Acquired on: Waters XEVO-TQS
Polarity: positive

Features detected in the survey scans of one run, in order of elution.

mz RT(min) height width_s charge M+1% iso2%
278.640 11.66 1.1e6 32 - - -
599.066 11.66 1.1e6 32 - - -
473.929 11.66 9.9e5 25 - - -
466.952 11.66 6.6e5 32 - - -
120.028 11.71 1.9e6 19 - - -
527.824 11.76 1.6e6 127 - - -
190.885 11.76 1.1e6 108 - - -
500.493 11.81 1.7e6 13 - - -
571.798 11.81 1.4e6 44 - - -
386.046 11.81 1.0e6 47 - - -
395.839 11.87 1.5e6 35 - - -
191.205 11.87 1.4e6 60 - - -
456.647 11.87 1.1e6 25 - - -
571.990 11.87 1.0e6 95 - - -
430.532 11.87 1.0e6 60 - - -
231.402 11.87 8.3e5 32 - - -
386.110 11.87 7.9e5 25 - - -
192.101 11.87 7.2e5 19 - - -
385.662 11.87 6.8e5 28 - - -
422.595 11.92 1.5e6 22 - - -
500.621 11.92 1.5e6 202 - - -
507.342 11.92 6.7e5 22 - - -
395.647 11.97 9.7e5 32 - - -
431.108 11.97 8.9e5 28 - - -
430.980 11.97 6.5e5 25 - - -
422.531 12.03 1.6e6 79 - - -
395.775 12.03 1.1e6 54 - - -
508.238 12.03 1.0e6 35 - - -
394.559 12.08 4.8e6 13 - - -
148.703 12.08 2.4e6 22 - - -
492.940 12.08 2.3e6 104 - - -
120.092 12.08 2.2e6 133 - - -
572.118 12.08 1.1e6 73 - - -
507.470 12.08 1.0e6 85 - - -
490.316 12.08 8.2e5 25 - - -
563.733 12.08 7.5e5 35 - - -
191.333 12.08 6.3e5 25 - - -
191.269 12.13 2.6e6 28 - - -
501.133 12.13 1.9e6 22 - - -
501.005 12.13 1.9e6 82 - - -
166.818 12.13 1.8e6 63 - - -
190.821 12.13 1.4e6 174 - - -
457.031 12.13 1.3e6 89 - - -
491.020 12.13 9.6e5 19 - - -
501.069 12.18 1.7e6 41 - - -
466.440 12.18 1.5e6 54 - - -
527.568 12.18 1.3e6 63 - - -
528.144 12.18 1.1e6 89 - - -
489.803 12.18 1.1e6 28 - - -
494.092 12.18 6.6e5 38 - - -
466.568 12.24 2.1e6 19 - - -
493.644 12.24 1.4e6 19 - - -
500.557 12.24 1.4e6 187 - - -
422.467 12.24 9.3e5 92 - - -
490.956 12.24 9.1e5 35 - - -
278.704 12.24 6.6e5 32 - - -
395.967 12.29 1.3e6 47 - - -
456.775 12.29 1.2e6 63 - - -
599.322 12.29 1.1e6 16 - - -
466.952 12.29 8.0e5 41 - - -
493.772 12.29 7.7e5 32 - - -
505.677 12.29 7.5e5 44 - - -
572.374 12.29 6.8e5 28 - - -
191.141 12.34 1.1e6 63 - - -
423.171 12.34 1.0e6 41 - - -
430.468 12.34 1.0e6 41 - - -
528.080 12.34 7.3e5 41 - - -
430.916 12.34 6.2e5 28 - - -
431.044 12.39 1.2e6 44 - - -
527.696 12.39 8.7e5 120 - - -
407.617 12.39 7.1e5 32 - - -
572.246 12.39 6.9e5 16 - - -
471.753 12.39 6.5e5 35 - - -
427.587 12.39 6.0e5 41 - - -
599.066 12.45 1.1e6 47 - - -
501.325 12.45 1.1e6 70 - - -
599.002 12.45 8.8e5 22 - - -
456.711 12.50 1.3e6 16 - - -
527.632 12.50 1.2e6 41 - - -
279.088 12.50 9.1e5 41 - - -
501.197 12.55 1.8e6 51 - - -
467.080 12.55 1.1e6 47 - - -
506.190 12.55 8.8e5 32 - - -
598.746 12.55 8.7e5 54 - - -
190.629 12.55 8.3e5 28 - - -
167.266 12.55 8.1e5 32 - - -
571.734 12.55 6.7e5 47 - - -
231.978 12.55 4.5e5 22 - - -
492.876 12.61 2.5e6 13 - - -
190.693 12.61 1.2e6 111 - - -
457.351 12.61 1.1e6 25 - - -
536.721 12.61 9.9e5 22 - - -
466.888 12.61 9.8e5 35 - - -
432.004 12.61 8.6e5 41 - - -
359.291 12.66 1.0e6 57 - - -
385.854 12.66 9.6e5 38 - - -
598.874 12.66 9.2e5 13 - - -
118.427 12.66 5.5e5 25 - - -
359.355 12.71 1.0e6 38 - - -
456.903 12.71 1.0e6 66 - - -
507.278 12.71 9.6e5 19 - - -
571.926 12.71 8.9e5 19 - - -
359.803 12.71 8.1e5 19 - - -
192.101 12.71 5.9e5 28 - - -
431.684 12.76 1.5e6 25 - - -
456.839 12.76 9.6e5 54 - - -
231.018 12.82 3.4e6 76 - - -
230.570 12.82 3.1e6 19 - - -
527.568 12.82 6.8e5 28 - - -
386.174 12.82 5.3e5 32 - - -
571.542 12.87 1.0e6 66 - - -
507.854 12.87 1.0e6 82 - - -
466.696 12.87 6.9e5 16 - - -
396.159 12.92 1.2e6 47 - - -
564.053 12.92 1.1e6 149 - - -
508.110 12.92 1.1e6 32 - - -
457.159 12.92 1.1e6 63 - - -
598.810 12.92 9.5e5 19 - - -
491.020 12.92 7.5e5 35 - - -
505.805 12.92 7.0e5 25 - - -
166.626 12.97 1.3e6 120 - - -
564.245 12.97 7.8e5 44 - - -
386.110 12.97 7.0e5 57 - - -
599.194 12.97 5.7e5 25 - - -
149.279 13.03 1.3e6 120 - - -
423.235 13.03 9.0e5 19 - - -
148.447 13.03 8.2e5 41 - - -
465.864 13.08 2.8e6 57 - - -
139.678 13.08 2.3e6 16 - - -
563.861 13.08 1.8e6 89 - - -
500.493 13.08 1.2e6 41 - - -
422.659 13.08 1.1e6 101 - - -
360.763 13.08 9.5e5 28 - - -
572.118 13.08 8.1e5 38 - - -
385.726 13.08 8.0e5 32 - - -
571.478 13.08 7.0e5 28 - - -
301.875 13.08 5.4e5 22 - - -
527.760 13.13 2.2e6 13 - - -
493.324 13.13 1.5e6 70 - - -
457.223 13.13 8.7e5 32 - - -
572.054 13.13 7.3e5 25 - - -
430.724 13.13 6.5e5 22 - - -
396.031 13.19 1.9e6 22 - - -
166.882 13.19 1.7e6 70 - - -
408.065 13.19 1.2e6 25 - - -
423.043 13.19 7.6e5 79 - - -
563.733 13.19 7.4e5 16 - - -
492.492 13.24 1.2e6 98 - - -
507.918 13.24 1.2e6 76 - - -
432.260 13.24 9.7e5 22 - - -
467.145 13.24 9.3e5 44 - - -
571.670 13.29 1.1e6 60 - - -
429.444 13.29 1.0e6 104 - - -
571.798 13.29 1.0e6 25 - - -
438.853 13.29 5.1e5 22 - - -
120.220 13.34 1.8e6 19 - - -
490.444 13.34 1.1e6 35 - - -
395.711 13.34 1.1e6 111 - - -
528.080 13.34 1.0e6 35 - - -
505.934 13.40 1.4e6 25 - - -
527.888 13.40 1.1e6 89 - - -
422.467 13.40 9.8e5 25 - - -
508.046 13.40 9.3e5 35 - - -
528.976 13.40 9.1e5 32 - - -
500.429 13.40 7.2e5 63 - - -
537.042 13.40 5.6e5 35 - - -
422.147 13.45 3.4e6 13 - - -
527.952 13.45 1.5e6 19 - - -
466.440 13.45 1.4e6 123 - - -
571.606 13.45 1.0e6 38 - - -
492.428 13.45 1.0e6 25 - - -
318.581 13.45 8.6e5 32 - - -
527.568 13.45 8.3e5 28 - - -
230.890 13.50 3.2e6 111 - - -
119.964 13.50 2.2e6 41 - - -
493.452 13.50 1.1e6 82 - - -
598.682 13.50 9.4e5 32 - - -
437.125 13.55 1.1e6 35 - - -
508.238 13.55 8.3e5 19 - - -
493.260 13.61 1.6e6 22 - - -
506.830 13.61 1.2e6 35 - - -
190.629 13.61 7.6e5 22 - - -
395.775 13.61 7.3e5 38 - - -
563.797 13.66 1.2e6 38 - - -
563.669 13.66 7.4e5 41 - - -
191.269 13.66 7.2e5 32 - - -
571.414 13.66 6.0e5 22 - - -
456.711 13.71 1.8e6 22 - - -
396.287 13.71 1.3e6 22 - - -
456.775 13.71 1.2e6 32 - - -
119.515 13.71 8.8e5 54 - - -
407.745 13.71 8.5e5 32 - - -
190.949 13.77 1.5e6 28 - - -
358.458 13.77 1.3e6 25 - - -
456.647 13.77 1.2e6 95 - - -
438.597 13.77 9.5e5 38 - - -
118.427 13.77 8.2e5 16 - - -
278.832 13.77 7.6e5 32 - - -
386.046 13.77 7.5e5 19 - - -
527.632 13.77 7.5e5 38 - - -
